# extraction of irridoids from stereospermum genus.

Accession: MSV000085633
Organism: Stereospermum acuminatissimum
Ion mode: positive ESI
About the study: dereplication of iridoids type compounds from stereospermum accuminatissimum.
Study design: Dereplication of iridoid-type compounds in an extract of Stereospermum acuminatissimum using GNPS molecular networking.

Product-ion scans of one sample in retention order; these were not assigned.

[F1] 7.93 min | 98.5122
strong (>30%): 90.9477 55.9337 96.0092 68.9528 97.0100 87.0037
medium (5-30%): 95.9979 84.0775 94.0121 89.9987 89.9650 58.0353 56.9665

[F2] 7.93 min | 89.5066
strong (>30%): 87.0040 68.9516 55.9352
medium (5-30%): 56.9336

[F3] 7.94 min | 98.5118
strong (>30%): 87.0043 96.0092
medium (5-30%): 68.9523 55.9338 90.9474 58.0298 71.9521 69.0342 97.0093 84.9973 44.9829 62.9898 70.0726 56.9646 94.0110 67.9511 86.0075 65.9349 60.0451

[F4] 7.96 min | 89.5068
strong (>30%): 87.0040 55.9334 68.9511
medium (5-30%): 77.9968 65.0393 86.0060 72.9364

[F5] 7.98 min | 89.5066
strong (>30%): 87.0034 55.9339 68.9513
medium (5-30%): 77.9567

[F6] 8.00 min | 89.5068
strong (>30%): 87.0036 68.9513
medium (5-30%): 86.9615 55.9341 67.9512 88.0038 45.0326 59.9299

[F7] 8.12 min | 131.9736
strong (>30%): 108.9590 68.9515 90.9477 77.9565 131.9736 117.0584
medium (5-30%): 113.9789 128.0273 95.0463 95.9671 122.9832 128.9922 99.0119 114.9802 97.0023 96.9466 85.0247 91.0535 103.0531 119.9774 105.0695 110.9654 119.9636 110.0112 124.9785 90.9035 105.0439 106.0151 126.9244 126.9666 125.9880 127.9894 79.0197 115.0510

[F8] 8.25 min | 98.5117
strong (>30%): 87.0042 96.0098 97.0099
medium (5-30%): 94.0111 56.9648 88.0041 95.0116 85.9614 86.0034 88.9512 70.0653 91.9576 90.9485 68.0509 68.9526 67.9514

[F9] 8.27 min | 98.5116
strong (>30%): 87.0040 96.0103 90.9472
medium (5-30%): 95.0094 55.9352 88.0055 81.9369 95.9686 87.0261 77.9996 94.0126 56.9652 58.0291

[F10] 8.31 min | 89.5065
strong (>30%): 87.0048 55.9348
medium (5-30%): 68.9522 67.9521 86.0076

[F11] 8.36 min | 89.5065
strong (>30%): 87.0043 55.9342 68.9518
medium (5-30%): 86.9632 77.9983 86.0072 87.1208 77.9579 77.0071

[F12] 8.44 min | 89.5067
strong (>30%): 87.0040 55.9343 86.0058 68.9525
medium (5-30%): 87.0609 67.9506

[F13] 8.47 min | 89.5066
strong (>30%): 87.0042
medium (5-30%): 55.9353 68.9525 86.0086 77.9583 87.9804 86.9641

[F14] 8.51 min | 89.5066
strong (>30%): 87.0044 68.9515 55.9343
medium (5-30%): 53.9390 45.0334 57.9355 54.9556 86.0053

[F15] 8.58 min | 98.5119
strong (>30%): 96.0091 87.0024 90.9481
medium (5-30%): 56.9648 97.0097 88.0047 88.9519 95.0069 86.0063 94.0119 95.9681 67.9521 55.9439 58.0648 58.0296 55.9349 56.9350

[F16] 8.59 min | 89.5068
strong (>30%): 87.0043 68.9524 55.9341
medium (5-30%): 76.9972 77.9343 67.9522 85.0016 87.9229
weak (<5%): 72.9364 87.9662

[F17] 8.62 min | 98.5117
strong (>30%): 87.0040 96.0099 68.9517 97.0074
medium (5-30%): 90.9478 56.9637 55.9340 58.0280 86.9615 88.0069 55.0532 57.9333 77.9568

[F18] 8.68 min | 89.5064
strong (>30%): 87.0043 68.9522 55.9347
medium (5-30%): 85.0017 55.0409 70.0672 73.9454 86.0067 85.9624

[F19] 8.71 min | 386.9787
strong (>30%): 238.9626 324.9784 166.9787 220.9533 256.9743 342.9881
medium (5-30%): 194.9716 184.9886 90.9479 149.0254 202.9990 343.9938 121.0291 180.9578 168.9953 212.9845 105.0330 167.9820 239.9665 176.9636 236.9665 261.9788 170.9742 72.9369 163.0376 219.0753 217.9911 325.9813 221.9535 202.0030 148.9684 214.9848 162.9596 171.9771 122.0309 164.9816

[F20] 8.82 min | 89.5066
strong (>30%): 87.0035 55.9346 68.9520
medium (5-30%): 86.0046 58.9332 57.9355

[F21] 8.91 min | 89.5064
strong (>30%): 87.0049 55.9344 68.9524
medium (5-30%): 86.9630 77.9552 87.0449 88.0033 86.0038 85.0073 87.0774

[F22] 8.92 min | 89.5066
strong (>30%): 87.0043 68.9522 55.9347
medium (5-30%): 67.9514 79.0001 87.9649 77.9993 86.9613

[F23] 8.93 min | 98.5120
strong (>30%): 87.0038 97.0087
medium (5-30%): 68.9527 88.9519 90.9481 56.9655 77.9993 55.9349 67.9536 96.0092 87.9704 83.0049 84.0036 69.0336 96.9968 57.9352 94.0109 96.9697 95.0094 74.9766

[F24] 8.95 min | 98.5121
strong (>30%): 96.0095 87.0035 68.9512 90.9477 56.9645
medium (5-30%): 68.0480 94.0136 95.0091 69.0347 93.9624 95.9681 55.9343 58.0276 82.0667 57.9343 76.9563 91.9559 89.9643

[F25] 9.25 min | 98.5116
strong (>30%): 87.0042 96.0094 68.9519 95.0098
medium (5-30%): 97.0086 95.9680 90.9492 62.9888 55.9351 51.0231 58.0311 53.9518 56.9643 91.0310

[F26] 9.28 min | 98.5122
strong (>30%): 87.0041 96.0099 56.9650
medium (5-30%): 95.0092 90.9478 86.0050 68.9515 55.9340 48.9909 56.9762 57.0342 95.0219 53.9384

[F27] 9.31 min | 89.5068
strong (>30%): 87.0036
medium (5-30%): 55.9343 68.9520 56.9339 67.9508 86.0079 74.9975 84.0028
weak (<5%): 77.9567 56.9644

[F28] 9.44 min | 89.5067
strong (>30%): 87.0036 55.9339 68.9521
medium (5-30%): 86.0033 86.9625 68.9928 88.0039 44.9795 67.9533 57.9336 72.9375

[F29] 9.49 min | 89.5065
strong (>30%): 87.0040 55.9341 68.9522
medium (5-30%): 86.0050 87.0257 86.9643 67.9531 58.9329

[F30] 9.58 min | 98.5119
strong (>30%): 87.0043 96.0097 68.9525 57.9346
medium (5-30%): 86.0064 85.0042 54.9384 97.0099 88.0043 48.9894 95.9696 56.9642 94.0127 58.0289 89.9625 90.9532

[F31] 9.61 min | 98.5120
strong (>30%): 87.0037 96.0098 97.0091 55.9349 83.0078
medium (5-30%): 72.9365 90.9471 68.9523 87.0259 86.0063 95.0080 56.9713 77.9993 56.9337 84.0023 67.9524 74.9752 87.0651 86.9559 44.9795 89.9406

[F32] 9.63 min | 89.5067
strong (>30%): 87.0040 55.9344
medium (5-30%): 68.9521 86.0070 77.9983 67.9512 86.9705 65.0379

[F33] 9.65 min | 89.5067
strong (>30%): 87.0039
medium (5-30%): 55.9339 68.9517 86.0056

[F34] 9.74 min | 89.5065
strong (>30%): 87.0043
medium (5-30%): 55.9344 68.9530 86.9623 86.0066 55.9460 77.9985 72.9377

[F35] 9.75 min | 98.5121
strong (>30%): 87.0039 96.0097
medium (5-30%): 88.0044 90.9491 97.0083 68.9537 94.0125 72.9374 88.9513 55.9347 59.9307 69.0373

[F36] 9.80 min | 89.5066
strong (>30%): 87.0040 68.9523 55.9346
medium (5-30%): 77.9995 77.9582 86.0063 87.0329 63.0222 84.0024 55.0442

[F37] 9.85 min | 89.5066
strong (>30%): 87.0038
medium (5-30%): 68.9532 55.9349 86.0070 77.9992 81.9368
weak (<5%): 71.9284

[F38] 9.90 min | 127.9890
strong (>30%): 55.9340 117.0059 125.9609 115.9825 108.9582 86.0976 46.9953 123.9881 116.9690 124.9862 112.9572 122.9853 104.9989 47.0059 106.9791 66.9527
medium (5-30%): 44.9858 103.0557 113.9805 120.9869 109.0273 64.0147 82.0638 84.0383 62.0176 85.9440 112.9768

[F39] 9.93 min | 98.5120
strong (>30%): 87.0043 96.0088 97.0097
medium (5-30%): 86.9626 68.9524 55.9346 87.0271 67.9547 95.0092 88.9922 91.0066 58.0276 70.0633 78.9677 90.9468

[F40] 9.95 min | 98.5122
strong (>30%): 87.0043 96.0092 68.9520
medium (5-30%): 56.9647 86.0038 90.9489 55.9335 95.9667 77.9984 69.0346 85.0017 58.0278 95.0096
